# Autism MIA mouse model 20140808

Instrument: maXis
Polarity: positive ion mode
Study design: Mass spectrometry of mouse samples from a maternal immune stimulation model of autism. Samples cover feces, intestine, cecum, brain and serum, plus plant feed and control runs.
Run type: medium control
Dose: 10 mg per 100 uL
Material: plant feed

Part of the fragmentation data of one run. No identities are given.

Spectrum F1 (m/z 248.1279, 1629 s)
248.1280 999
204.0674 497
176.0719 410
205.0704 368
233.1045 355
217.0918 280
137.0113 263
231.1017 255
202.0907 251
221.0956 242
234.1061 238
116.9885 234
167.9204 226
146.9155 217
212.9185 217
240.9402 213
187.0633 209
196.9316 209
208.0936 209
229.1586 209
140.9173 205
200.9454 201
222.1526 196
139.0043 192
152.0291 192
177.9129 184
191.1029 184
145.9504 180

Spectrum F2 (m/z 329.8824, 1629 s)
270.9064 999
301.9127 968
189.2351 953
270.1213 907
327.0899 892
226.0889 861
263.8815 845
277.1587 830
328.3018 815
241.0421 799
271.0505 799
223.1171 769
277.2216 769
269.9285 753
308.9095 722
290.9025 707
128.0596 691
281.8971 691
128.1654 676
137.1300 676
268.9164 676
276.9369 676
311.0667 676
327.3474 676
178.8985 661
187.1097 661
303.0785 661
318.1504 661

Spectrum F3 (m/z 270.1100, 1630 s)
270.1123 999
245.2662 395
139.9675 388
156.9759 388
207.1193 382
227.8959 382
255.2614 375
196.9010 369
162.0879 363
138.9715 350
206.8875 350
231.9189 344
259.1503 325
194.9161 318
204.1417 312
230.9385 312
198.0787 280
199.9239 280
185.9091 274
200.9037 267
203.9202 267
265.1269 267
105.0680 261
124.0846 261
135.1158 261
188.9124 261
120.9519 255
198.0077 255

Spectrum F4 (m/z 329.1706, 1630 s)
329.1724 999
245.8927 534
298.0271 416
281.9106 402
256.0475 389
154.9441 368
249.1125 354
271.9321 354
276.1993 354
181.1240 347
216.0907 347
255.8820 340
260.9143 333
111.1180 312
150.0906 312
285.1089 312
291.1927 312
269.0046 291
253.1722 284
270.1148 284
282.0509 284
60.0340 278
310.9650 278
290.9111 270
187.1424 264
231.0292 264
269.2525 264
313.0307 264

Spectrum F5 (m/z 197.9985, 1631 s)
156.9666 999
174.9743 963
158.0047 715
158.9722 515
138.9573 448
192.9891 375
132.0813 363
157.9637 363
181.9870 357
186.0502 351
188.9835 351
64.9128 333
170.0898 333
125.0547 327
139.9581 327
138.9856 321
116.9821 315
176.0862 315
176.9565 315
124.9991 309
159.0084 309
176.9778 303
116.9305 297
171.9548 297
106.9901 285
177.0226 272
134.9402 254
168.9271 254

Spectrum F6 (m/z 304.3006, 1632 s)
289.1841 999
304.2979 815
196.9846 426
253.0739 407
290.8920 375
150.0686 369
197.0739 356
214.2468 356
215.9971 356
239.2390 356
171.1003 350
202.1177 350
246.1266 350
247.2074 337
260.9238 337
263.9110 337
183.0321 331
154.0293 325
253.8909 318
109.0396 293
158.1167 293
162.1360 286
121.0153 280
158.9907 274
249.9041 274
243.9037 261
284.8938 261
184.8827 255

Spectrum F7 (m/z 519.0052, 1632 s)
516.3083 999
498.9871 703
498.4873 584
507.4945 584
490.6562 496
498.7249 474
365.0584 451
417.5083 451
243.0844 437
91.0669 414
508.0065 414
507.5314 400
510.7267 400
272.9956 392
270.1076 370
313.6819 370
434.0509 363
460.3226 363
445.2774 348
468.2079 348
104.1038 340
429.0721 340
321.0695 333
325.1272 333
336.0407 333
358.1523 333
231.0835 326
353.2047 326

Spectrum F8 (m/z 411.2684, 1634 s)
411.2713 999
409.2569 826
349.1683 328
339.2106 285
353.0217 252
338.0089 238
122.0569 227
388.8855 227
352.8774 220
177.9421 216
409.4760 216
354.8765 202
219.1745 188
383.7959 188
329.2033 180
381.2363 177
337.2151 173
387.8942 170
355.6837 166
130.1274 162
221.9689 162
323.1400 162
357.6670 162
199.2214 159
380.1110 159
263.2357 155
286.0533 155
233.1806 151

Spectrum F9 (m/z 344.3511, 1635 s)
344.3514 999
321.0732 371
335.1409 353
121.1007 341
321.8827 341
276.0605 329
331.9009 329
205.0692 317
325.1847 305
327.1280 305
329.1420 293
222.0578 287
231.8946 287
173.0990 281
184.0777 275
239.0207 269
295.8884 269
322.9077 269
264.1239 263
318.1078 263
322.3539 263
224.0361 251
232.0824 251
215.1765 239
290.9518 239
302.9331 239
300.9114 233
159.9678 227

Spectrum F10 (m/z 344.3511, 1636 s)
344.3532 999
115.0603 428
98.0496 371
300.0837 371
311.0805 371
235.0917 364
324.8833 364
121.0984 357
265.8851 357
95.0421 350
328.8748 350
159.9929 342
107.0487 335
311.8949 314
342.3006 314
256.2160 293
269.1218 293
298.1059 285
116.9949 278
106.0836 271
240.2336 271
325.2041 271
138.0679 264
202.1289 264
203.1369 250
118.9218 243
325.1559 243
264.1690 235

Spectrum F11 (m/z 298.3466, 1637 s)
298.3453 999
214.9247 578
252.9253 409
230.9271 402
248.9414 402
260.9366 383
284.0820 383
186.2259 370
279.2353 370
279.9204 370
283.2558 357
180.0655 350
250.9380 331
258.9293 331
252.2778 324
283.0437 318
170.9598 298
243.9099 298
249.8946 298
204.9353 292
269.2394 292
147.1204 285
223.1022 285
127.1070 279
271.1323 279
279.1356 279
97.1007 272
232.9254 272

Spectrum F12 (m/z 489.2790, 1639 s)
464.8734 999
489.2824 986
428.8510 856
446.8665 516
146.1042 424
352.8722 424
296.1929 379
375.8304 372
329.2068 366
444.5350 366
171.1003 359
463.8071 359
394.9258 353
436.5158 353
257.1019 340
209.1335 333
323.9843 327
395.7127 327
449.4296 327
419.1783 320
184.0723 313
263.8815 307
388.8623 307
482.8939 300
145.1058 294
371.1793 294
285.2458 287
401.0799 287
